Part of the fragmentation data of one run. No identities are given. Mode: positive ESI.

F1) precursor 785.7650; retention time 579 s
117.077[2%] 133.071[3%] 144.063[2%] 188.084[2%] 255.130[2%] 353.159[2%] 361.171[2%] 463.236[2%] 520.248[2%] 635.344[2%] 651.363[2%] 707.387[2%] 709.389[2%] 726.398[2%] 731.400[2%] 732.049[2%] 737.404[2%] 738.068[2%] 742.413[2%] 760.382[2%] 784.101[2%] 785.767[100%]

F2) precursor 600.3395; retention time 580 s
99.067[2%] 101.088[2%] 108.073[1%] 115.062[2%] 117.079[2%] 175.113[3%] 233.149[1%] 313.160[2%] 347.163[2%] 352.183[1%] 389.210[2%] 395.202[2%] 405.201[2%] 409.226[2%] 419.213[1%] 424.224[2%] 447.247[5%] 477.255[3%] 505.278[2%] 563.314[2%] 593.322[2%] 600.337[100%]

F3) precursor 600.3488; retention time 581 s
87.039[2%] 99.071[1%] 108.074[2%] 117.078[2%] 233.152[1%] 285.136[2%] 313.171[2%] 331.177[1%] 347.172[1%] 361.187[2%] 389.219[3%] 395.218[1%] 395.716[2%] 419.226[2%] 424.231[2%] 438.248[1%] 447.251[3%] 463.250[2%] 477.253[3%] 505.289[1%] 506.290[1%] 600.349[100%]

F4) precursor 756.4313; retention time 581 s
115.064[2%] 117.079[2%] 144.062[1%] 175.117[2%] 177.098[2%] 191.111[2%] 349.152[2%] 393.172[2%] 418.213[1%] 419.217[1%] 432.228[2%] 446.240[2%] 447.732[1%] 476.267[2%] 534.286[2%] 563.318[1%] 663.375[1%] 702.411[1%] 702.723[2%] 739.416[2%] 753.422[2%] 756.434[100%]

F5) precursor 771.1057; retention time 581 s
87.036[2%] 89.053[1%] 99.071[2%] 172.094[1%] 188.091[2%] 346.165[1%] 391.188[1%] 393.171[1%] 476.252[2%] 490.256[2%] 491.248[2%] 497.269[2%] 505.270[1%] 520.277[2%] 549.299[2%] 717.396[2%] 722.746[2%] 726.744[2%] 727.423[1%] 768.091[2%] 768.692[2%] 771.107[100%]

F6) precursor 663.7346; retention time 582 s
99.072[1%] 117.085[1%] 133.079[1%] 313.180[1%] 374.715[1%] 375.208[1%] 388.217[1%] 389.227[1%] 390.226[1%] 402.230[1%] 421.211[1%] 432.241[1%] 433.245[1%] 435.224[1%] 439.248[1%] 447.262[1%] 460.265[1%] 475.265[1%] 490.279[1%] 537.285[1%] 621.376[1%] 663.734[100%]

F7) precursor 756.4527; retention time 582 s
115.068[2%] 117.085[2%] 133.078[1%] 361.195[1%] 382.195[1%] 405.220[1%] 425.232[1%] 446.252[2%] 454.246[1%] 460.265[1%] 469.261[2%] 476.267[1%] 504.278[1%] 527.296[1%] 534.302[2%] 702.074[2%] 702.412[1%] 710.058[1%] 725.415[2%] 753.424[2%] 754.092[1%] 756.454[100%]

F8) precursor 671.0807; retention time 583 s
108.078[55%] 115.067[52%] 117.084[66%] 133.077[72%] 255.140[61%] 363.174[51%] 367.195[48%] 389.227[100%] 396.213[50%] 421.212[59%] 425.235[63%] 432.244[54%] 438.256[48%] 447.267[95%] 483.274[69%] 505.300[48%] 512.294[64%] 621.377[54%] 649.056[72%] 668.392[60%] 668.730[49%] 669.054[69%]

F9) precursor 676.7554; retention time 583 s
117.083[57%] 133.079[34%] 175.124[33%] 363.177[31%] 389.226[65%] 421.212[31%] 425.237[32%] 447.264[77%] 454.255[61%] 454.753[39%] 483.270[45%] 505.301[46%] 541.804[46%] 563.337[55%] 603.376[31%] 621.379[40%] 653.368[31%] 673.060[100%] 673.397[74%] 673.735[67%] 673.914[47%] 674.065[42%]

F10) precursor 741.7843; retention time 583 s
99.076[2%] 117.086[2%] 133.078[1%] 347.181[2%] 352.193[2%] 377.196[2%] 418.227[1%] 439.248[2%] 446.266[1%] 447.261[2%] 477.275[1%] 497.789[1%] 556.818[1%] 663.394[1%] 687.404[1%] 687.743[1%] 692.743[2%] 693.087[2%] 722.102[1%] 738.752[1%] 739.428[2%] 741.785[100%]

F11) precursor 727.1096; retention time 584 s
115.070[3%] 133.078[3%] 157.115[1%] 177.103[1%] 347.188[2%] 349.170[2%] 391.203[1%] 405.226[1%] 419.257[1%] 432.251[1%] 453.270[1%] 469.271[2%] 483.276[2%] 678.078[2%] 678.413[2%] 678.749[2%] 679.083[1%] 679.412[2%] 695.421[2%] 724.099[1%] 724.742[2%] 727.110[100%]

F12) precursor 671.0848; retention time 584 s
115.068[55%] 175.122[58%] 197.105[45%] 305.142[53%] 331.188[56%] 367.202[57%] 371.217[41%] 380.228[62%] 389.230[44%] 409.243[50%] 421.219[61%] 425.241[46%] 431.260[45%] 447.268[75%] 454.255[86%] 483.276[100%] 483.773[45%] 505.304[68%] 512.294[59%] 648.734[75%] 649.065[71%] 649.397[88%]

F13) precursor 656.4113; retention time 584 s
117.084[63%] 133.078[58%] 313.184[59%] 319.160[58%] 371.221[54%] 374.209[54%] 374.707[62%] 380.222[67%] 389.229[68%] 403.222[77%] 403.726[84%] 409.241[56%] 432.247[70%] 435.232[87%] 438.263[51%] 447.269[100%] 460.768[57%] 461.264[68%] 490.279[66%] 490.783[50%] 609.343[68%] 653.632[55%]

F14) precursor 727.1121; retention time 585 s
99.078[1%] 117.087[1%] 133.078[1%] 175.125[1%] 233.167[1%] 391.212[1%] 417.241[2%] 435.235[1%] 439.258[1%] 446.257[1%] 447.253[1%] 449.248[1%] 507.289[1%] 593.354[1%] 678.079[1%] 678.417[2%] 678.741[2%] 681.403[1%] 709.420[1%] 724.084[1%] 725.424[1%] 727.112[100%]

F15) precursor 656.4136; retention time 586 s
117.085[100%] 133.079[66%] 313.185[51%] 316.165[44%] 319.156[58%] 374.205[47%] 377.193[61%] 380.226[55%] 389.231[81%] 403.225[83%] 432.248[53%] 433.255[71%] 438.263[66%] 447.270[72%] 461.267[79%] 461.768[51%] 467.286[50%] 490.284[47%] 505.307[70%] 634.057[55%] 634.392[62%] 654.385[44%]

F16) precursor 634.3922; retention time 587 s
87.039[1%] 99.074[1%] 108.078[1%] 389.230[4%] 405.222[2%] 409.242[1%] 445.254[1%] 446.256[1%] 447.268[2%] 463.260[1%] 505.307[2%] 506.301[1%] 521.299[1%] 563.354[1%] 607.368[1%] 621.383[1%] 631.383[2%] 631.623[4%] 631.875[3%] 632.122[3%] 632.377[1%] 634.391[100%]

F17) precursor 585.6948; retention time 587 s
115.073[2%] 117.087[2%] 157.118[2%] 175.127[2%] 315.175[2%] 373.216[2%] 389.229[3%] 433.255[3%] 447.266[2%] 448.276[2%] 467.283[2%] 467.784[2%] 489.297[2%] 505.303[2%] 506.305[2%] 545.340[2%] 563.349[2%] 584.090[2%] 585.694[100%]

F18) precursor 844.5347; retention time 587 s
117.085[2%] 157.113[1%] 175.121[2%] 177.112[1%] 389.230[1%] 447.269[2%] 505.305[2%] 563.344[2%] 621.381[2%] 679.424[2%] 737.460[1%] 790.141[3%] 790.478[3%] 790.818[2%] 791.142[1%] 795.499[2%] 819.829[1%] 820.152[1%] 841.867[1%] 842.197[1%] 842.853[1%] 844.536[100%]

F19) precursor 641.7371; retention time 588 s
117.084[49%] 175.126[47%] 186.115[45%] 313.180[40%] 371.213[62%] 380.228[51%] 381.214[47%] 389.228[100%] 391.207[55%] 409.245[64%] 410.232[62%] 410.733[49%] 419.236[38%] 439.254[54%] 447.268[58%] 449.245[63%] 468.273[50%] 505.307[65%] 526.307[59%] 563.340[38%] 619.373[45%] 621.386[44%]

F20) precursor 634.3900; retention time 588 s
175.122[1%] 313.179[1%] 331.192[1%] 347.188[1%] 380.224[1%] 389.230[2%] 405.222[1%] 417.736[1%] 446.262[2%] 447.268[3%] 449.245[1%] 463.261[1%] 504.294[1%] 505.308[1%] 521.298[1%] 563.341[2%] 564.347[1%] 579.333[1%] 631.375[1%] 631.617[1%] 631.871[1%] 634.390[100%]

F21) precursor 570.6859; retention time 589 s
108.079[2%] 117.084[2%] 329.172[1%] 331.187[1%] 371.219[2%] 375.207[1%] 380.218[1%] 380.725[2%] 389.228[4%] 429.258[1%] 447.267[4%] 467.782[2%] 496.300[1%] 505.303[2%] 506.305[2%] 524.304[1%] 525.282[1%] 563.350[2%] 564.349[1%] 570.685[100%]

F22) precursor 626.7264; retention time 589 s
117.085[43%] 175.123[67%] 233.162[42%] 322.184[45%] 347.185[47%] 371.219[41%] 379.215[44%] 389.230[100%] 405.223[60%] 409.245[41%] 417.240[72%] 417.740[37%] 431.250[39%] 438.263[43%] 446.263[36%] 447.266[82%] 467.281[52%] 475.281[60%] 475.787[55%] 504.299[60%] 505.304[49%] 621.393[40%]

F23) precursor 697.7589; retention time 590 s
108.079[1%] 115.069[1%] 117.083[1%] 133.079[1%] 175.124[1%] 177.102[1%] 374.198[1%] 381.214[1%] 389.229[1%] 409.239[1%] 431.251[1%] 432.743[1%] 447.265[1%] 453.261[1%] 482.283[1%] 491.287[2%] 540.315[1%] 637.366[1%] 649.401[1%] 679.145[1%] 679.421[1%] 697.759[100%]

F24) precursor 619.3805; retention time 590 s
115.070[1%] 117.084[2%] 157.111[1%] 175.123[1%] 313.179[2%] 342.195[1%] 361.201[1%] 371.224[1%] 389.227[2%] 395.225[1%] 409.246[1%] 424.251[1%] 429.255[1%] 447.270[2%] 453.273[1%] 477.270[1%] 482.282[1%] 539.974[2%] 563.346[1%] 593.351[2%] 616.603[1%] 619.379[100%]

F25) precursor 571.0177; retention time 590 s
117.086[3%] 162.990[2%] 175.125[2%] 273.150[2%] 313.178[2%] 347.183[2%] 351.207[3%] 371.218[2%] 389.228[4%] 390.235[2%] 409.245[4%] 429.251[2%] 438.253[2%] 447.265[5%] 448.270[3%] 467.788[2%] 505.304[4%] 554.348[2%] 563.344[2%] 565.741[2%] 568.448[2%] 571.017[100%]

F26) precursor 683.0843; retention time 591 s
89.054[1%] 115.069[2%] 117.085[2%] 175.123[2%] 233.161[1%] 347.183[2%] 361.199[1%] 388.221[1%] 417.247[1%] 424.247[1%] 435.232[1%] 463.259[1%] 475.281[1%] 493.274[1%] 505.304[1%] 507.289[1%] 593.350[2%] 634.386[2%] 634.714[2%] 651.389[2%] 679.403[2%] 683.084[100%]

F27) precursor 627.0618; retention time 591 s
117.083[98%] 233.159[51%] 249.157[47%] 313.185[87%] 347.182[82%] 351.205[51%] 380.220[75%] 380.722[50%] 388.220[76%] 389.229[100%] 405.221[80%] 409.243[61%] 417.240[71%] 417.742[70%] 445.251[52%] 446.758[68%] 447.265[71%] 463.262[65%] 475.276[57%] 475.779[63%] 525.316[55%] 533.313[97%]

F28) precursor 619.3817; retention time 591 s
108.081[1%] 117.086[1%] 331.189[1%] 361.200[2%] 380.232[1%] 389.227[3%] 395.227[1%] 419.236[1%] 424.251[1%] 433.257[1%] 438.260[1%] 447.267[3%] 448.273[1%] 453.265[1%] 467.782[1%] 477.277[1%] 477.966[1%] 482.282[2%] 505.306[3%] 563.346[1%] 593.352[1%] 619.382[100%]

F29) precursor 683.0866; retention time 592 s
99.075[1%] 115.070[1%] 133.079[1%] 157.114[1%] 175.123[1%] 313.182[1%] 373.210[1%] 389.230[1%] 405.227[1%] 424.253[1%] 432.248[1%] 445.252[1%] 446.256[1%] 453.270[1%] 468.275[1%] 477.272[1%] 482.290[1%] 490.281[1%] 521.301[1%] 535.316[1%] 681.414[1%] 683.086[100%]

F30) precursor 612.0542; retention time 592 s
117.084[100%] 157.112[49%] 313.183[46%] 351.204[49%] 361.200[60%] 380.223[59%] 389.228[66%] 395.229[91%] 409.245[47%] 419.241[55%] 424.248[68%] 424.752[94%] 438.259[75%] 447.268[83%] 453.266[65%] 477.275[54%] 482.286[52%] 505.307[55%] 511.313[44%] 540.322[44%] 603.371[46%] 609.363[60%]

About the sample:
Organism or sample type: Mus musculus
MS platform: maXis
Treatment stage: Treatment
Time: day of treatment: d3
Treatment: pHMO in drinking water
Method: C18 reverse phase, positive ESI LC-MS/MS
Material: feces
MassIVE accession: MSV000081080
